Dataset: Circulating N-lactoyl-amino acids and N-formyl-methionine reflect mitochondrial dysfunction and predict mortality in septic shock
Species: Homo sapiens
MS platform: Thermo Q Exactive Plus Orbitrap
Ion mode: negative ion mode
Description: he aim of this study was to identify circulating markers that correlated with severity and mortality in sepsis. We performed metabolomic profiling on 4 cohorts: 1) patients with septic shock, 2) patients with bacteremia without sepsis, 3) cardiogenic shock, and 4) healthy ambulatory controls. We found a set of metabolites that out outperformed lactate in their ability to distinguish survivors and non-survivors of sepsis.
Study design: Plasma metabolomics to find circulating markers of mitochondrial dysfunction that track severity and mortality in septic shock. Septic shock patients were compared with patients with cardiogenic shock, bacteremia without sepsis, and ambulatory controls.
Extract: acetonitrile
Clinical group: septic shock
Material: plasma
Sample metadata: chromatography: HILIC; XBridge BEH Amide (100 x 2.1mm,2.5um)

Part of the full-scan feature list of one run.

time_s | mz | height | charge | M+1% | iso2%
301 | 142.051 | 5.3e5 | - | - | -
301 | 328.125 | 2.6e5 | - | - | -
301 | 264.088 | 2.3e5 | - | - | -
301 | 327.072 | 2.3e5 | - | - | -
301 | 116.973 | 2.1e5 | - | - | -
301 | 355.146 | 8.9e4 | - | - | -
303 | 111.020 | 1.0e6 | - | - | -
303 | 287.099 | 1.0e6 | - | - | -
303 | 101.061 | 9.4e5 | - | - | -
303 | 82.954 | 6.9e5 | - | - | -
303 | 125.007 | 6.8e5 | - | - | -
303 | 304.071 | 6.4e5 | - | - | -
303 | 310.091 | 6.3e5 | - | - | -
303 | 314.119 | 5.7e5 | - | - | -
303 | 326.109 | 5.7e5 | - | - | -
303 | 124.012 | 5.4e5 | - | - | -
303 | 181.155 | 4.2e5 | - | - | -
303 | 210.089 | 3.5e5 | - | - | -
303 | 123.961 | 3.5e5 | - | - | -
303 | 231.099 | 3.4e5 | - | - | -
303 | 285.083 | 2.5e5 | - | - | -
303 | 342.104 | 2.3e5 | - | - | -
303 | 115.053 | 2.2e5 | - | - | -
303 | 342.140 | 2.0e5 | - | - | -
304 | 142.015 | 1.0e6 | - | - | -
304 | 154.062 | 1.0e6 | - | - | -
304 | 185.057 | 1.0e6 | - | - | -
304 | 353.157 | 9.9e5 | - | - | -
304 | 366.177 | 9.4e5 | 1 | 17 | -
304 | 287.150 | 8.1e5 | - | - | -
304 | 171.078 | 7.7e5 | - | - | -
304 | 271.104 | 7.6e5 | - | - | -
304 | 310.151 | 6.6e5 | - | - | -
304 | 357.152 | 6.4e5 | - | - | -
304 | 358.118 | 4.6e5 | - | - | -
304 | 211.040 | 4.5e5 | - | - | -
304 | 176.039 | 4.5e5 | - | - | -
304 | 228.099 | 4.4e5 | - | - | -
304 | 202.072 | 4.3e5 | - | - | -
304 | 351.141 | 4.2e5 | - | - | -
304 | 367.136 | 3.9e5 | - | - | -
304 | 355.136 | 3.4e5 | - | - | -
304 | 411.109 | 3.3e5 | - | - | -
304 | 370.181 | 2.9e5 | - | - | -
304 | 230.013 | 2.9e5 | - | - | -
304 | 125.004 | 2.8e5 | - | - | -
304 | 199.097 | 2.6e5 | - | - | -
304 | 364.162 | 2.4e5 | - | - | -
304 | 314.155 | 2.4e5 | - | - | -
304 | 274.114 | 2.3e5 | - | - | -
304 | 305.023 | 2.2e5 | - | - | -
304 | 243.124 | 2.2e5 | - | - | -
304 | 236.060 | 1.9e5 | - | - | -
304 | 243.062 | 1.7e5 | - | - | -
304 | 190.072 | 1.2e5 | - | - | -
305 | 203.067 | 7.9e5 | - | - | -
305 | 363.151 | 7.6e5 | - | - | -
305 | 370.140 | 6.9e5 | - | - | -
305 | 368.125 | 6.6e5 | - | - | -
305 | 361.135 | 6.3e5 | - | - | -
305 | 223.020 | 6.2e5 | - | - | -
305 | 115.040 | 5.4e5 | - | - | -
305 | 357.104 | 5.4e5 | - | - | -
305 | 219.034 | 5.3e5 | - | - | -
305 | 130.051 | 4.6e5 | - | - | -
305 | 646.321 | 4.1e5 | - | - | -
305 | 366.151 | 4.0e5 | - | - | -
305 | 360.130 | 3.5e5 | - | - | -
305 | 508.168 | 3.3e5 | - | - | -
305 | 84.951 | 3.1e5 | - | - | -
305 | 497.750 | 3.0e5 | - | - | -
305 | 406.081 | 3.0e5 | - | - | -
305 | 491.729 | 2.9e5 | - | - | -
305 | 323.096 | 2.8e5 | - | - | -
305 | 273.083 | 2.8e5 | - | - | -
305 | 161.009 | 1.9e5 | - | - | -
305 | 146.025 | 1.7e5 | - | - | -
305 | 454.093 | 1.7e5 | - | - | -
305 | 357.161 | 1.6e5 | - | - | -
305 | 100.004 | 1.0e5 | - | - | -
306 | 312.094 | 9.2e5 | - | - | -
306 | 494.738 | 8.8e5 | 2 | 63 | -
306 | 374.146 | 7.7e5 | - | - | -
306 | 86.025 | 6.8e5 | - | - | -
306 | 255.072 | 6.7e5 | - | - | -
306 | 367.155 | 6.0e5 | - | - | -
306 | 263.075 | 5.8e5 | - | - | -
306 | 227.078 | 5.7e5 | - | - | -
306 | 275.108 | 5.2e5 | - | - | -
306 | 249.062 | 4.6e5 | - | - | -
306 | 162.041 | 4.3e5 | - | - | -
306 | 193.035 | 4.0e5 | - | - | -
306 | 142.020 | 3.6e5 | - | - | -
306 | 133.027 | 3.5e5 | - | - | -
306 | 331.146 | 3.5e5 | - | - | -
306 | 325.125 | 3.2e5 | - | - | -
306 | 124.052 | 2.9e5 | - | - | -
306 | 345.078 | 2.9e5 | - | - | -
306 | 285.057 | 2.2e5 | - | - | -
306 | 322.095 | 2.1e5 | - | - | -
306 | 192.034 | 1.9e5 | - | - | -
306 | 91.004 | 1.6e5 | - | - | -
306 | 191.056 | 1.6e5 | - | - | -
306 | 330.114 | 1.6e5 | - | - | -
306 | 156.012 | 1.5e5 | - | - | -
306 | 84.009 | 1.2e5 | - | - | -
307 | 180.994 | 6.2e5 | - | - | -
307 | 237.092 | 4.7e5 | - | - | -
307 | 344.139 | 4.1e5 | - | - | -
307 | 99.009 | 3.7e5 | - | - | -
307 | 173.093 | 3.4e5 | - | - | -
307 | 171.067 | 3.2e5 | - | - | -
307 | 133.014 | 2.3e5 | - | - | -
307 | 172.073 | 1.9e5 | - | - | -
307 | 93.010 | 1.6e5 | - | - | -
307 | 143.023 | 1.4e5 | - | - | -
308 | 197.082 | 8.5e5 | - | - | -
308 | 213.049 | 7.2e5 | - | - | -
308 | 222.150 | 6.1e5 | - | - | -
308 | 139.051 | 4.3e5 | - | - | -
308 | 109.041 | 3.9e5 | - | - | -
308 | 348.143 | 3.3e5 | - | - | -
308 | 162.059 | 3.1e5 | - | - | -
308 | 158.046 | 2.8e5 | - | - | -
308 | 267.079 | 1.7e5 | - | - | -
308 | 121.033 | 1.5e5 | - | - | -
308 | 277.087 | 1.4e5 | - | - | -
308 | 124.991 | 8.5e4 | - | - | -
310 | 187.081 | 8.1e5 | - | - | -
310 | 83.014 | 8.0e5 | - | - | -
310 | 266.140 | 7.7e5 | - | - | -
310 | 316.116 | 5.3e5 | - | - | -
310 | 148.052 | 5.3e5 | - | - | -
310 | 310.097 | 4.6e5 | - | - | -
310 | 265.093 | 4.5e5 | - | - | -
310 | 296.100 | 4.4e5 | - | - | -
310 | 269.088 | 4.0e5 | - | - | -
310 | 97.030 | 3.8e5 | - | - | -
310 | 225.062 | 3.6e5 | - | - | -
310 | 342.123 | 3.1e5 | - | - | -
310 | 99.045 | 2.6e5 | - | - | -
310 | 320.110 | 2.1e5 | - | - | -
310 | 451.220 | 1.9e5 | - | - | -
310 | 215.010 | 1.8e5 | - | - | -
310 | 176.057 | 1.7e5 | - | - | -
310 | 221.162 | 1.7e5 | - | - | -
310 | 86.052 | 1.7e5 | - | - | -
310 | 215.137 | 1.6e5 | - | - | -
310 | 327.100 | 1.5e5 | - | - | -
310 | 153.059 | 1.5e5 | - | - | -
310 | 282.110 | 1.4e5 | - | - | -
310 | 272.098 | 1.2e5 | - | - | -
311 | 368.049 | 1.0e6 | - | - | -
311 | 371.160 | 1.0e6 | - | - | -
311 | 166.062 | 9.3e5 | - | - | -
311 | 125.024 | 8.6e5 | - | - | -
311 | 75.000 | 8.2e5 | - | - | -
311 | 359.120 | 7.9e5 | - | - | -
311 | 87.027 | 7.3e5 | - | - | -
311 | 335.129 | 7.2e5 | - | - | -
311 | 329.109 | 6.0e5 | - | - | -
311 | 244.094 | 5.9e5 | - | - | -
311 | 183.070 | 5.6e5 | - | - | -
311 | 122.045 | 5.1e5 | - | - | -
311 | 434.021 | 4.6e5 | - | - | -
311 | 76.040 | 4.3e5 | - | - | -
311 | 431.161 | 4.2e5 | - | - | -
311 | 156.027 | 4.0e5 | - | - | -
311 | 102.047 | 3.9e5 | - | - | -
311 | 412.039 | 3.6e5 | - | - | -
311 | 132.038 | 2.9e5 | - | - | -
311 | 77.016 | 2.7e5 | - | - | -
311 | 110.045 | 2.7e5 | - | - | -
311 | 127.001 | 2.0e5 | - | - | -
311 | 107.035 | 1.9e5 | - | - | -
311 | 128.005 | 1.6e5 | - | - | -
311 | 207.051 | 1.6e5 | - | - | -
311 | 278.118 | 1.4e5 | - | - | -
312 | 117.038 | 1.0e6 | - | - | -
312 | 222.047 | 1.0e6 | - | - | -
312 | 227.087 | 7.8e5 | - | - | -
312 | 171.041 | 7.1e5 | - | - | -
312 | 104.035 | 6.1e5 | - | - | -
312 | 378.151 | 5.9e5 | - | - | -
312 | 99.009 | 4.5e5 | - | - | -
312 | 233.078 | 4.4e5 | - | - | -
312 | 135.012 | 4.2e5 | - | - | -
312 | 425.141 | 4.1e5 | - | - | -
312 | 135.040 | 4.0e5 | - | - | -
312 | 153.017 | 4.0e5 | - | - | -
312 | 242.079 | 3.5e5 | - | - | -
312 | 439.161 | 3.5e5 | - | - | -
312 | 231.082 | 3.4e5 | - | - | -
312 | 253.057 | 2.8e5 | - | - | -
312 | 94.039 | 2.8e5 | - | - | -
312 | 271.067 | 2.5e5 | - | - | -
312 | 261.059 | 2.3e5 | - | - | -
312 | 478.074 | 2.2e5 | - | - | -
312 | 120.057 | 2.0e5 | - | - | -
312 | 120.045 | 2.0e5 | - | - | -
312 | 559.209 | 1.9e5 | - | - | -
312 | 225.054 | 1.9e5 | - | - | -
312 | 353.120 | 1.7e5 | - | - | -
312 | 99.020 | 1.7e5 | - | - | -
312 | 169.070 | 1.5e5 | - | - | -
312 | 81.035 | 1.5e5 | - | - | -
312 | 173.082 | 1.5e5 | - | - | -
312 | 282.084 | 1.4e5 | - | - | -
312 | 141.031 | 1.3e5 | - | - | -
312 | 183.061 | 1.1e5 | - | - | -
313 | 303.114 | 9.5e5 | - | - | -
313 | 297.094 | 7.8e5 | - | - | -
313 | 116.929 | 6.9e5 | - | - | -
313 | 248.072 | 5.3e5 | - | - | -
313 | 366.108 | 4.6e5 | - | - | -
313 | 242.052 | 4.3e5 | - | - | -
313 | 289.070 | 4.0e5 | - | - | -
313 | 193.072 | 3.7e5 | - | - | -
313 | 253.093 | 3.4e5 | - | - | -
313 | 259.077 | 2.8e5 | - | - | -
313 | 127.051 | 2.4e5 | - | - | -
313 | 135.044 | 2.1e5 | - | - | -
313 | 346.108 | 1.7e5 | - | - | -
313 | 141.019 | 1.5e5 | - | - | -
313 | 148.041 | 1.0e5 | - | - | -
314 | 217.108 | 4.1e5 | - | - | -
314 | 277.051 | 3.3e5 | - | - | -
314 | 337.095 | 2.5e5 | - | - | -
314 | 125.036 | 2.3e5 | - | - | -
314 | 375.115 | 1.9e5 | - | - | -
314 | 116.973 | 1.8e5 | - | - | -
314 | 343.115 | 1.5e5 | - | - | -
314 | 340.089 | 1.3e5 | - | - | -
314 | 320.080 | 9.4e4 | - | - | -
315 | 249.024 | 1.0e6 | - | - | -
315 | 145.014 | 1.0e6 | - | - | -
315 | 101.061 | 8.4e5 | - | - | -
315 | 256.094 | 7.2e5 | - | - | -
315 | 267.110 | 6.8e5 | - | - | -
315 | 168.981 | 5.0e5 | - | - | -
315 | 159.041 | 5.0e5 | - | - | -
315 | 411.127 | 4.5e5 | - | - | -
315 | 287.089 | 2.8e5 | - | - | -
315 | 225.088 | 2.5e5 | - | - | -
315 | 284.145 | 2.1e5 | - | - | -
315 | 407.106 | 1.9e5 | - | - | -
315 | 371.137 | 1.8e5 | - | - | -
315 | 353.009 | 1.5e5 | - | - | -
315 | 111.009 | 1.3e5 | - | - | -
315 | 117.929 | 1.2e5 | - | - | -
315 | 199.007 | 1.1e5 | - | - | -
315 | 143.108 | 1.1e5 | - | - | -
315 | 339.111 | 1.1e5 | - | - | -
315 | 381.085 | 8.5e4 | - | - | -
315 | 158.082 | 7.4e4 | - | - | -
317 | 181.001 | 9.1e5 | - | - | -
317 | 124.015 | 4.6e5 | - | - | -
317 | 187.098 | 4.4e5 | - | - | -
317 | 245.043 | 3.9e5 | - | - | -
317 | 328.104 | 2.9e5 | - | - | -
317 | 112.999 | 2.2e5 | - | - | -
317 | 96.960 | 2.0e5 | - | - | -
317 | 172.025 | 1.8e5 | - | - | -
317 | 331.054 | 1.6e5 | - | - | -
317 | 87.020 | 1.5e5 | - | - | -
317 | 122.025 | 1.1e5 | - | - | -
317 | 199.011 | 1.0e5 | - | - | -
317 | 425.088 | 9.8e4 | - | - | -
317 | 83.764 | 9.8e4 | - | - | -
317 | 124.040 | 9.6e4 | - | - | -
317 | 98.949 | 7.4e4 | - | - | -
318 | 547.042 | 5.3e5 | 1 | 17 | -
318 | 211.028 | 5.1e5 | - | - | -
318 | 243.124 | 3.7e5 | - | - | -
318 | 334.042 | 3.4e5 | - | - | -
318 | 737.053 | 2.5e5 | - | - | -
318 | 134.895 | 2.2e5 | - | - | -
318 | 312.059 | 2.1e5 | - | - | -
318 | 373.006 | 1.7e5 | - | - | -
318 | 386.060 | 1.3e5 | - | - | -
318 | 383.101 | 1.2e5 | - | - | -
318 | 136.892 | 8.6e4 | - | - | -
318 | 397.116 | 6.3e4 | - | - | -
318 | 264.035 | 5.1e4 | - | - | -
319 | 101.061 | 8.9e5 | - | - | -
319 | 278.057 | 5.5e5 | - | - | -
319 | 322.083 | 5.4e5 | - | - | -
319 | 309.064 | 5.4e5 | - | - | -
319 | 189.003 | 5.3e5 | - | - | -
319 | 353.090 | 4.3e5 | - | - | -
319 | 252.019 | 3.5e5 | - | - | -
319 | 239.004 | 2.7e5 | - | - | -
319 | 359.048 | 2.2e5 | - | - | -
319 | 351.111 | 1.5e5 | - | - | -
319 | 359.110 | 1.4e5 | - | - | -
319 | 313.024 | 1.2e5 | - | - | -
319 | 308.067 | 1.2e5 | - | - | -
319 | 356.024 | 1.1e5 | - | - | -
319 | 352.094 | 1.1e5 | - | - | -
319 | 111.045 | 9.8e4 | - | - | -
319 | 354.110 | 9.0e4 | - | - | -
319 | 127.015 | 8.0e4 | - | - | -
319 | 234.955 | 6.6e4 | - | - | -
319 | 199.171 | 5.6e4 | - | - | -
319 | 106.041 | 4.8e4 | - | - | -
320 | 75.009 | 1.0e6 | - | - | -
320 | 324.099 | 5.5e5 | - | - | -
320 | 355.106 | 2.3e5 | - | - | -
320 | 155.035 | 2.3e5 | - | - | -
320 | 224.980 | 1.8e5 | - | - | -
320 | 293.115 | 1.7e5 | - | - | -
320 | 211.002 | 1.5e5 | - | - | -
320 | 96.970 | 6.6e4 | - | - | -
320 | 153.030 | 6.2e4 | - | - | -
320 | 94.030 | 5.6e4 | - | - | -
320 | 171.139 | 5.1e4 | - | - | -
321 | 293.069 | 5.3e5 | - | - | -
321 | 359.099 | 3.5e5 | - | - | -
321 | 160.062 | 3.4e5 | - | - | -
321 | 264.055 | 2.7e5 | - | - | -
321 | 157.062 | 1.8e5 | - | - | -
321 | 244.067 | 1.1e5 | - | - | -
321 | 195.051 | 8.3e4 | - | - | -
321 | 326.109 | 7.3e4 | - | - | -
323 | 345.104 | 9.0e4 | - | - | -
323 | 279.099 | 6.4e4 | - | - | -
323 | 281.249 | 5.2e4 | - | - | -
324 | 220.887 | 8.6e4 | - | - | -
324 | 376.907 | 5.4e4 | - | - | -
324 | 196.984 | 4.9e4 | - | - | -
325 | 252.893 | 3.4e5 | - | - | -
325 | 94.981 | 2.2e5 | - | - | -
325 | 160.949 | 1.6e5 | - | - | -
325 | 334.839 | 1.6e5 | - | - | -
325 | 95.986 | 1.2e5 | - | - | -
325 | 84.009 | 1.1e5 | - | - | -
325 | 157.011 | 7.6e4 | - | - | -
325 | 254.891 | 7.2e4 | - | - | -
325 | 492.837 | 5.8e4 | - | - | -
325 | 118.051 | 4.7e4 | - | - | -
325 | 141.067 | 4.7e4 | - | - | -
326 | 119.035 | 1.0e6 | - | - | -
326 | 163.061 | 3.9e5 | - | - | -
326 | 378.105 | 1.3e5 | - | - | -
326 | 137.024 | 1.2e5 | - | - | -
326 | 448.847 | 1.1e5 | - | - | -
326 | 394.859 | 8.7e4 | - | - | -
326 | 296.883 | 8.6e4 | - | - | -
326 | 251.077 | 7.2e4 | - | - | -
326 | 352.868 | 5.6e4 | - | - | -
327 | 392.880 | 1.0e6 | 1 | 8 | 34
327 | 187.001 | 8.7e5 | - | - | -
327 | 156.925 | 8.5e5 | - | - | -
327 | 119.017 | 5.4e5 | - | - | -
327 | 241.093 | 5.0e5 | - | - | -
327 | 343.074 | 3.5e5 | - | - | -
327 | 238.994 | 3.4e5 | - | - | -
327 | 337.055 | 3.2e5 | - | - | -
327 | 277.033 | 2.8e5 | - | - | -
327 | 233.007 | 2.7e5 | - | - | -
327 | 321.083 | 2.6e5 | - | - | -
327 | 190.011 | 2.0e5 | - | - | -
327 | 339.070 | 1.7e5 | - | - | -
327 | 200.033 | 1.6e5 | - | - | -
327 | 263.018 | 1.5e5 | - | - | -
327 | 217.012 | 1.3e5 | - | - | -
327 | 247.023 | 8.9e4 | - | - | -
327 | 314.931 | 8.0e4 | - | - | -
327 | 212.033 | 8.0e4 | - | - | -
327 | 644.800 | 7.6e4 | - | - | -
329 | 490.857 | 5.0e5 | 1 | 18 | 38
329 | 156.980 | 3.4e5 | - | - | -
329 | 434.948 | 3.4e5 | - | - | -
329 | 157.018 | 3.2e5 | - | - | -
329 | 205.990 | 2.0e5 | - | - | -
329 | 211.083 | 1.6e5 | - | - | -
329 | 742.778 | 9.9e4 | - | - | -
329 | 140.035 | 4.9e4 | - | - | -
330 | 212.958 | 9.4e5 | - | - | -
330 | 335.930 | 9.0e5 | - | - | -
330 | 686.811 | 8.9e5 | 1 | 18 | 56
330 | 588.834 | 7.4e5 | 1 | 17 | 44
330 | 336.971 | 5.8e5 | - | - | -
330 | 550.878 | 4.5e5 | 1 | 21 | 36
330 | 784.788 | 4.3e5 | 1 | 21 | 55
330 | 604.866 | 3.7e5 | - | - | -
330 | 132.947 | 3.6e5 | - | - | -
330 | 454.919 | 3.6e5 | - | - | -
330 | 356.940 | 3.3e5 | - | - | -
330 | 648.854 | 2.6e5 | - | - | -
330 | 116.979 | 2.4e5 | - | - | -
330 | 354.925 | 2.4e5 | - | - | -
330 | 108.013 | 2.4e5 | - | - | -
330 | 436.906 | 2.2e5 | - | - | -
330 | 160.968 | 2.0e5 | - | - | -
330 | 552.896 | 1.9e5 | - | - | -
330 | 290.089 | 1.9e5 | - | - | -
330 | 454.900 | 1.8e5 | - | - | -
330 | 882.765 | 1.8e5 | - | - | -
330 | 337.928 | 1.5e5 | - | - | -
